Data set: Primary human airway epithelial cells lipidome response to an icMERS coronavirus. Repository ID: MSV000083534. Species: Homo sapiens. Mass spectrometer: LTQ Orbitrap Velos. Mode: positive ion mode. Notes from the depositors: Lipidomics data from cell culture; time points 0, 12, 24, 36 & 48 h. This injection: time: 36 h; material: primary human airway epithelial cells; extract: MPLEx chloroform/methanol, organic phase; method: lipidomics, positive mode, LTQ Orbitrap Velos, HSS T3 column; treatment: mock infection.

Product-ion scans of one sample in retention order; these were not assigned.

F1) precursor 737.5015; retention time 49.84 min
(184.0993, 81)
(185.0753, 22)
(186.1082, 8)
(412.2778, 10)
(437.0834, 9)
(457.2743, 9)
(475.3730, 7)
(476.3822, 9)
(477.4454, 8)
(478.3148, 10)
(491.5900, 6)
(536.5493, 7)
(550.7007, 15)
(552.5530, 13)
(556.7709, 8)
(595.4910, 16)
(596.6815, 53)
(605.7899, 8)
(609.5719, 11)
(613.5781, 8)
(622.4692, 7)
(623.1510, 7)
(639.5876, 21)
(661.5472, 88)
(674.5647, 7)
(677.7203, 42)
(678.6511, 77)
(679.6385, 38)
(690.9111, 15)
(693.5659, 18)
(694.8243, 12)
(701.8157, 10)
(716.4934, 12)
(718.7666, 23)
(719.6392, 100)
(720.5769, 39)

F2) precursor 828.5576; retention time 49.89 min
(183.9101, 19)
(282.0818, 4)
(450.4369, 9)
(472.3885, 13)
(476.4286, 33)
(502.4524, 7)
(532.5396, 5)
(574.4792, 28)
(600.4686, 7)
(627.7034, 5)
(642.5366, 6)
(643.6377, 23)
(687.8230, 8)
(709.5266, 6)
(716.8010, 9)
(730.7908, 14)
(736.7251, 4)
(741.6609, 16)
(743.6566, 24)
(748.5608, 6)
(754.6516, 19)
(768.6805, 96)
(769.6400, 21)
(770.7745, 17)
(796.9413, 4)
(810.7375, 100)
(811.8420, 14)

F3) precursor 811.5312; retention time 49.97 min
(95.0845, 6)
(106.8904, 6)
(107.0851, 5)
(146.9821, 9)
(184.0733, 100)
(185.0770, 17)
(207.9975, 8)
(264.0486, 4)
(543.4420, 10)
(570.4561, 8)
(626.5195, 19)
(667.4227, 7)
(670.8534, 4)
(694.4333, 5)
(766.9483, 4)

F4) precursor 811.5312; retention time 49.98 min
(625.6337, 10)
(626.5602, 100)
(726.6007, 11)
(753.6653, 11)
(793.7745, 6)

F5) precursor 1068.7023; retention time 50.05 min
(564.6588, 12)
(582.6201, 100)
(744.5690, 27)
(905.8051, 5)
(906.8358, 38)
(1050.9479, 8)

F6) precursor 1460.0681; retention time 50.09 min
(730.6533, 100)
(731.6335, 47)
(744.6404, 13)
(745.6399, 8)
(913.7428, 6)

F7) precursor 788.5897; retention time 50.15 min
(184.0502, 8)
(601.5934, 11)
(602.6377, 16)
(603.6219, 100)
(730.6180, 44)

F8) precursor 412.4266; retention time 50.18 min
(90.0874, 5)
(300.3426, 21)
(301.2084, 8)
(352.4146, 8)
(377.4586, 4)
(394.4503, 100)
(395.3848, 17)

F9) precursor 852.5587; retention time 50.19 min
(104.1073, 13)
(142.8283, 6)
(170.9185, 7)
(174.0471, 9)
(184.0731, 78)
(216.8033, 6)
(234.7334, 7)
(279.7345, 8)
(305.9805, 100)
(312.3609, 9)
(476.3120, 12)
(737.5903, 15)
(748.1647, 6)
(765.4335, 19)
(778.7672, 7)

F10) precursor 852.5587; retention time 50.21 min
(184.0121, 11)
(286.8165, 6)
(306.0190, 30)
(339.3878, 14)
(340.3719, 27)
(476.4453, 14)
(522.4945, 7)
(537.5466, 6)
(540.3496, 7)
(571.3344, 6)
(572.3528, 7)
(592.5065, 13)
(598.4137, 19)
(600.4814, 25)
(667.7275, 12)
(710.4601, 9)
(723.4591, 6)
(731.5870, 13)
(737.7820, 27)
(739.4719, 7)
(740.6733, 10)
(741.7494, 6)
(750.8760, 13)
(752.8131, 7)
(754.6212, 15)
(759.4534, 20)
(760.7567, 8)
(765.6178, 31)
(766.6227, 6)
(775.3318, 7)
(792.5615, 41)
(793.6761, 28)
(794.7367, 13)
(802.5945, 14)
(834.6808, 100)
(835.6769, 17)

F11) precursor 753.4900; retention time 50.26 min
(146.9815, 100)
(184.0729, 18)
(547.4696, 11)
(548.4740, 31)
(569.4531, 38)
(570.4561, 92)
(693.4432, 13)
(694.4489, 51)

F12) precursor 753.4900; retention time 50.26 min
(569.5439, 13)
(570.5613, 19)
(693.5759, 71)
(694.5565, 100)

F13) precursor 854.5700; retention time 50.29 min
(287.0689, 7)
(306.9243, 4)
(397.2795, 5)
(476.5564, 13)
(478.5121, 5)
(511.3343, 8)
(518.4601, 6)
(585.1611, 10)
(600.5500, 9)
(648.2454, 4)
(669.6414, 31)
(695.6355, 12)
(705.7451, 5)
(707.6429, 5)
(708.8115, 7)
(723.8015, 4)
(732.7198, 5)
(767.6233, 60)
(769.6307, 13)
(778.4404, 6)
(793.9025, 5)
(794.6711, 24)
(795.5166, 10)
(796.7356, 18)
(810.8131, 5)
(812.6660, 4)
(819.1173, 10)
(836.7152, 100)
(837.6780, 50)

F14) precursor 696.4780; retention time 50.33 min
(119.0857, 5)
(184.0727, 9)
(363.1699, 6)
(404.2070, 7)
(419.2337, 6)
(439.1981, 5)
(460.2700, 6)
(472.1998, 6)
(475.2928, 6)
(480.2381, 12)
(481.2451, 10)
(495.2606, 6)
(496.2648, 7)
(510.2464, 12)
(511.2597, 13)
(527.2556, 36)
(528.2579, 100)
(535.2949, 6)
(536.3013, 22)
(537.3093, 11)
(550.3184, 7)
(567.3218, 21)
(583.3181, 19)
(584.3201, 88)
(592.3625, 25)
(593.3668, 5)
(606.3796, 5)
(623.3873, 15)
(640.3824, 25)
(648.4247, 20)
(662.4326, 4)
(677.7688, 4)
(679.4463, 5)

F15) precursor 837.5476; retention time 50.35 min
(481.2882, 8)
(499.4934, 9)
(577.6926, 9)
(581.4191, 12)
(619.6386, 4)
(651.5975, 5)
(652.6597, 54)
(693.3983, 4)
(696.5945, 7)
(705.7963, 5)
(749.7137, 4)
(752.6172, 100)
(761.8026, 5)
(777.7465, 9)
(778.7156, 5)
(779.8566, 12)
(818.9596, 8)
(819.7214, 26)
(820.6376, 5)

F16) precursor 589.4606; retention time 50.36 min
(148.9785, 5)
(151.1956, 5)
(233.2067, 7)
(237.2831, 5)
(249.2858, 4)
(263.2824, 16)
(313.2740, 6)
(319.2426, 20)
(321.3518, 6)
(325.3217, 5)
(327.3101, 66)
(333.3303, 6)
(339.3248, 54)
(341.3999, 8)
(353.3958, 18)
(417.7423, 6)
(439.4612, 5)
(443.6834, 4)
(488.6599, 8)
(489.6939, 5)
(513.4200, 4)
(527.5964, 7)
(528.4849, 4)
(529.5494, 11)
(530.4699, 6)
(531.4948, 85)
(533.4646, 23)
(543.6847, 11)
(553.5994, 7)
(557.4716, 4)
(570.8210, 32)
(571.5978, 100)
(572.5975, 16)
(580.1274, 8)
(581.0769, 4)

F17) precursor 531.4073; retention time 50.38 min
(111.0709, 8)
(273.1785, 45)
(291.1651, 34)
(345.2087, 100)
(475.3585, 9)
(513.3787, 57)

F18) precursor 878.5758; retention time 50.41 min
(227.0448, 10)
(292.0091, 8)
(299.2101, 10)
(329.2923, 7)
(339.2991, 21)
(366.9899, 7)
(473.4398, 7)
(504.3875, 7)
(522.2158, 10)
(540.4762, 15)
(546.3959, 7)
(562.9360, 7)
(579.6766, 8)
(585.4407, 17)
(616.9449, 8)
(618.4778, 22)
(622.4517, 13)
(631.5520, 8)
(646.4294, 9)
(654.7318, 12)
(679.5096, 6)
(727.5101, 6)
(731.7701, 7)
(733.7123, 8)
(736.7405, 9)
(737.6566, 8)
(748.6964, 7)
(802.4272, 15)
(818.7029, 18)
(820.6154, 43)
(822.5259, 8)
(834.5831, 6)
(842.8448, 6)
(859.9702, 12)
(860.6833, 100)
(861.7061, 40)

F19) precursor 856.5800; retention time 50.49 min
(184.0361, 6)
(264.2768, 7)
(331.2110, 5)
(356.4263, 5)
(426.9611, 6)
(509.8145, 6)
(557.4114, 7)
(577.7484, 11)
(578.6416, 8)
(579.7206, 6)
(591.5687, 5)
(599.4447, 6)
(601.5790, 17)
(605.6835, 5)
(617.5427, 6)
(639.5543, 6)
(671.6871, 53)
(675.4386, 5)
(678.3805, 6)
(683.7596, 8)
(695.6240, 7)
(697.7804, 7)
(715.5686, 6)
(722.6685, 7)
(738.6093, 18)
(739.7213, 6)
(769.7188, 9)
(781.7726, 5)
(796.8032, 8)
(797.7065, 6)
(798.7736, 44)
(807.0701, 7)
(824.9503, 6)
(826.8810, 7)
(838.6110, 100)
(839.6508, 27)

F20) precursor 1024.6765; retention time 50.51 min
(520.5261, 32)
(538.6611, 9)
(844.7959, 8)
(862.6868, 15)
(1006.7458, 100)

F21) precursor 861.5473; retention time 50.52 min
(184.0730, 47)
(264.2692, 10)
(265.2732, 7)
(283.0188, 100)
(284.0222, 34)
(285.0229, 22)
(577.5047, 7)
(578.5266, 5)
(579.5250, 15)

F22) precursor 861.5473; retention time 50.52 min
(283.0389, 28)
(283.9329, 9)
(284.9517, 9)
(518.6328, 5)
(519.5920, 10)
(536.6505, 5)
(537.5980, 11)
(555.3644, 4)
(579.6490, 9)
(601.5654, 48)
(730.7050, 100)
(843.7284, 13)

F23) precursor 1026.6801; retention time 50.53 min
(520.6990, 11)
(521.6302, 12)
(522.6761, 17)
(539.3610, 5)
(702.7435, 5)
(846.8311, 8)
(863.8000, 5)
(864.7809, 12)
(1008.8733, 100)

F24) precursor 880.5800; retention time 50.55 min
(287.0350, 36)
(386.4361, 6)
(477.5322, 6)
(483.4997, 8)
(503.4055, 7)
(525.0232, 8)
(538.6139, 7)
(556.6517, 15)
(579.6634, 6)
(583.9395, 6)
(598.5259, 6)
(601.6562, 13)
(619.6279, 7)
(620.7300, 25)
(621.4779, 11)
(622.5759, 6)
(638.5447, 9)
(679.6897, 9)
(695.6959, 9)
(696.4677, 9)
(720.6829, 6)
(721.5883, 8)
(786.6274, 14)
(790.4159, 19)
(800.6855, 7)
(804.9082, 18)
(820.8287, 19)
(822.7279, 31)
(828.3390, 11)
(842.2157, 6)
(845.2417, 6)
(845.9155, 13)
(848.6442, 13)
(858.8293, 8)
(862.6733, 100)
(863.8154, 27)

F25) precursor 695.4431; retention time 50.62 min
(146.9810, 5)
(184.0731, 38)
(185.0769, 11)
(186.0777, 9)
(221.1526, 9)
(307.1089, 15)
(363.1713, 25)
(423.1706, 16)
(453.1824, 10)
(479.2341, 68)
(509.2471, 10)
(535.2966, 100)
(591.3569, 28)

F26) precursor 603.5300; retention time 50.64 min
(271.2584, 4)
(272.2719, 6)
(313.3124, 53)
(314.3013, 100)
(315.3074, 54)
(341.3266, 11)
(342.3166, 17)
(343.3164, 13)
(585.5722, 12)
(586.5381, 6)

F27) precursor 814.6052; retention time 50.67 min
(184.0682, 60)
(308.2960, 5)
(547.5237, 5)
(550.6576, 4)
(627.6934, 15)
(628.6727, 11)
(629.6752, 100)
(630.5046, 7)
(755.7510, 5)
(756.7255, 33)
(770.0408, 5)
(796.7815, 43)
(797.6228, 6)

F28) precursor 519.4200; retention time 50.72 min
(151.1026, 4)
(264.2815, 7)
(281.3251, 5)
(445.4532, 5)
(459.4472, 7)
(460.7363, 6)
(461.4008, 8)
(463.4566, 7)
(473.5363, 7)
(477.6951, 4)
(483.5093, 7)
(501.4669, 100)
(502.4778, 16)

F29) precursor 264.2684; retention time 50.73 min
(132.1041, 78)
(166.1343, 9)
(177.1930, 5)
(186.2015, 6)
(189.2084, 6)
(204.1505, 23)
(207.2615, 34)
(218.1469, 7)
(221.2531, 9)
(222.1239, 23)
(225.7820, 5)
(229.1522, 15)
(230.2692, 6)
(236.2839, 12)
(242.8706, 9)
(246.1989, 95)
(247.1829, 100)
(248.2117, 4)
(255.7579, 13)

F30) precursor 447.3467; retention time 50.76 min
(85.0867, 18)
(99.1159, 14)
(141.0726, 69)
(149.0164, 10)
(289.1212, 100)
(289.7514, 4)
(307.2079, 31)
(429.4360, 10)
(431.1621, 4)

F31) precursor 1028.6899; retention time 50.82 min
(490.5883, 4)
(521.6843, 10)
(522.6217, 7)
(523.5569, 5)
(524.6521, 5)
(539.6280, 6)
(540.7985, 8)
(619.5643, 6)
(627.9042, 6)
(684.8052, 7)
(730.7207, 6)
(732.7239, 5)
(866.8654, 8)
(868.7770, 5)
(889.7980, 5)
(924.7332, 5)
(927.0867, 4)
(934.8951, 7)
(952.6573, 9)
(955.7228, 5)
(966.7144, 5)
(968.8176, 7)
(969.7856, 7)
(970.7423, 7)
(1010.8103, 100)
(1011.6620, 7)

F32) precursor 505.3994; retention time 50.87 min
(221.2021, 6)
(267.3119, 10)
(281.1425, 5)
(445.4885, 9)
(447.4641, 19)
(449.5313, 7)
(463.6974, 5)
(469.5605, 6)
(477.5126, 4)
(487.5482, 100)
(488.4973, 12)
(497.1161, 16)

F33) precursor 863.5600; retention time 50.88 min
(285.1003, 5)
(520.5832, 13)
(521.6329, 24)
(525.3940, 4)
(539.7286, 7)
(581.4910, 9)
(603.6298, 24)
(680.5968, 4)
(718.7373, 4)
(731.7053, 20)
(732.7483, 63)
(803.7476, 5)
(805.8320, 4)
(845.7526, 100)
(846.8295, 7)

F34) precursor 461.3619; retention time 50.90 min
(85.0730, 25)
(99.0766, 29)
(113.0961, 8)
(141.0946, 58)
(148.9900, 8)
(155.0617, 59)
(289.1085, 100)
(289.7106, 5)
(303.1245, 87)
(307.1321, 23)
(321.2073, 23)
(443.3979, 26)

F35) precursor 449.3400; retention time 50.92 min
(123.0612, 7)
(189.1955, 4)
(289.2714, 5)
(290.1763, 15)
(291.1656, 21)
(309.3676, 5)
(373.4372, 4)
(389.3238, 6)
(391.4132, 15)
(393.3761, 4)
(407.3094, 5)
(430.7179, 7)
(431.4442, 100)
(432.4576, 10)

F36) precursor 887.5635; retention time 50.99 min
(282.9575, 8)
(627.6079, 100)
(756.6384, 57)
(869.6501, 11)

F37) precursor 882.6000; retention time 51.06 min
(283.0344, 5)
(286.9661, 29)
(577.6013, 100)
(623.1046, 8)
(623.7468, 21)
(641.3826, 4)
(822.9213, 6)
(824.7894, 11)
(864.7427, 23)
(865.7444, 10)

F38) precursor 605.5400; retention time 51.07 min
(136.0982, 5)
(151.1915, 6)
(247.2536, 21)
(248.2332, 22)
(249.1728, 5)
(265.2659, 100)
(266.2343, 100)
(267.2588, 26)
(321.3212, 30)
(322.2871, 56)
(323.2800, 15)
(530.6426, 28)
(531.5707, 23)
(548.6737, 5)
(549.5353, 10)
(587.5279, 19)
(588.6108, 4)

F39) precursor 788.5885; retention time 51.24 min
(184.0011, 11)
(601.6112, 6)
(602.6337, 8)
(603.6091, 100)
(604.2766, 5)
(730.6643, 11)

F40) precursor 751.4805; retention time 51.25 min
(184.0730, 100)
(185.0767, 13)
(647.4210, 68)
